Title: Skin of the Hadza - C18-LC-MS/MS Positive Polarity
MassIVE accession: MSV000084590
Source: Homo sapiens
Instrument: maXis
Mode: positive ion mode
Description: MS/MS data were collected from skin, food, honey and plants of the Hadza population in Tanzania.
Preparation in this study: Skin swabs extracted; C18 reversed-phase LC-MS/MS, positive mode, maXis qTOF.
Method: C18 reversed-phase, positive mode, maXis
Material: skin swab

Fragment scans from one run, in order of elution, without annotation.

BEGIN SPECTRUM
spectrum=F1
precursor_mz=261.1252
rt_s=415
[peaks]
164.1170 = 21
183.0885 = 18
184.0844 = 20
203.9825 = 17
205.1199 = 22
205.1398 = 9
241.0793 = 24
259.1208 = 29
261.1227 = 100
END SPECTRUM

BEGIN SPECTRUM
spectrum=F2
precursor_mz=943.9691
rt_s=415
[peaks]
99.0272 = 49
199.0829 = 40
321.2464 = 56
385.1642 = 40
412.9696 = 52
413.8185 = 38
482.8394 = 40
487.0776 = 37
534.9102 = 51
568.0605 = 40
613.3087 = 45
675.0394 = 50
684.9468 = 42
709.2658 = 38
731.8936 = 46
759.0997 = 48
909.9867 = 51
943.9757 = 100
END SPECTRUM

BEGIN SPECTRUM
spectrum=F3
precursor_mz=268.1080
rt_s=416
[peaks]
81.0679 = 61
98.9144 = 64
101.0554 = 74
115.0711 = 74
125.0907 = 70
136.0707 = 51
155.0584 = 54
167.1386 = 45
170.0246 = 68
172.0910 = 100
173.0189 = 96
174.0089 = 84
182.9809 = 61
183.1153 = 65
193.1304 = 65
221.1388 = 86
227.9700 = 59
229.2115 = 58
END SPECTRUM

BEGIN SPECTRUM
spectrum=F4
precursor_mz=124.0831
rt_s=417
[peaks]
82.0663 = 4
84.0777 = 5
124.0842 = 100
END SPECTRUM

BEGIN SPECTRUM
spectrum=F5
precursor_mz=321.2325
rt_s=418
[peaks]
82.9421 = 53
133.0953 = 67
151.1371 = 65
177.0458 = 54
179.1791 = 68
212.1060 = 38
214.2250 = 43
234.8716 = 91
254.0918 = 59
256.2323 = 64
261.2564 = 62
262.9107 = 52
263.1171 = 35
263.2010 = 60
263.2300 = 57
277.0844 = 43
279.2165 = 41
321.2291 = 100
END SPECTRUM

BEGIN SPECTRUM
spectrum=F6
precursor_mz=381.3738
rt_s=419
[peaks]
89.0549 = 60
90.9694 = 45
136.1168 = 65
240.1351 = 51
254.0915 = 54
258.1514 = 65
262.8943 = 57
266.1700 = 57
267.1797 = 100
279.9042 = 70
294.7958 = 48
296.0944 = 45
324.0920 = 77
331.1973 = 48
338.3327 = 99
348.2748 = 63
379.3174 = 46
379.3483 = 48
END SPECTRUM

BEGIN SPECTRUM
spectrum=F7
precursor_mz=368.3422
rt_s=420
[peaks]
97.0975 = 41
171.1408 = 37
190.9425 = 33
219.1973 = 53
226.0974 = 52
286.9093 = 34
294.2738 = 53
294.3045 = 39
303.0973 = 43
309.1971 = 46
322.1193 = 34
327.1126 = 40
333.6643 = 33
350.3234 = 61
351.3202 = 35
364.1538 = 64
366.1215 = 39
368.3402 = 100
END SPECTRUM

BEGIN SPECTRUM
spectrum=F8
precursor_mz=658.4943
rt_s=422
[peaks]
85.0976 = 49
96.0695 = 32
133.0832 = 100
226.9524 = 42
233.1714 = 35
249.8932 = 43
283.1257 = 35
295.0988 = 38
333.2276 = 47
337.0858 = 36
339.8840 = 35
381.3168 = 34
415.2411 = 35
437.8016 = 35
544.7556 = 35
618.4713 = 34
648.3918 = 57
658.4872 = 60
END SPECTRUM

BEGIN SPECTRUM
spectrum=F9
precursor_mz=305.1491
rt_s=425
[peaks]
99.1156 = 27
107.0656 = 26
111.1105 = 23
113.0575 = 19
124.0272 = 6
182.9798 = 21
191.1781 = 28
193.0575 = 27
212.2498 = 8
233.1794 = 17
263.1867 = 17
266.0198 = 16
274.1520 = 22
281.8457 = 6
287.2249 = 22
303.1273 = 22
303.1584 = 20
305.1474 = 100
END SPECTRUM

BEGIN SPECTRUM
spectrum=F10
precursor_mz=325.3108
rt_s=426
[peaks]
99.1156 = 91
101.0634 = 100
130.0797 = 70
136.0699 = 89
137.0876 = 93
177.1084 = 84
204.8653 = 50
249.2522 = 48
268.1883 = 79
284.2808 = 45
285.2503 = 86
323.2608 = 57
323.2952 = 98
END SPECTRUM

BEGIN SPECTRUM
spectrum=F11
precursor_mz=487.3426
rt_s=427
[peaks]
158.9586 = 26
192.9994 = 24
200.9486 = 26
206.1022 = 23
254.1000 = 18
267.1168 = 15
332.2699 = 21
366.8282 = 19
371.9408 = 26
373.1803 = 16
386.0363 = 20
393.0799 = 20
400.4855 = 17
403.9225 = 16
433.1917 = 25
455.8164 = 23
485.4042 = 23
487.3492 = 100
END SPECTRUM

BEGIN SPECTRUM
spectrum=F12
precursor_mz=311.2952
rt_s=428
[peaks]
99.0423 = 45
101.0528 = 28
106.9463 = 35
153.0881 = 40
161.0888 = 26
207.0680 = 4
210.2154 = 31
223.0574 = 32
225.1228 = 49
254.0936 = 27
270.1635 = 35
277.2351 = 30
281.2417 = 38
292.2263 = 28
294.2282 = 39
305.2040 = 43
309.1205 = 20
311.2921 = 100
END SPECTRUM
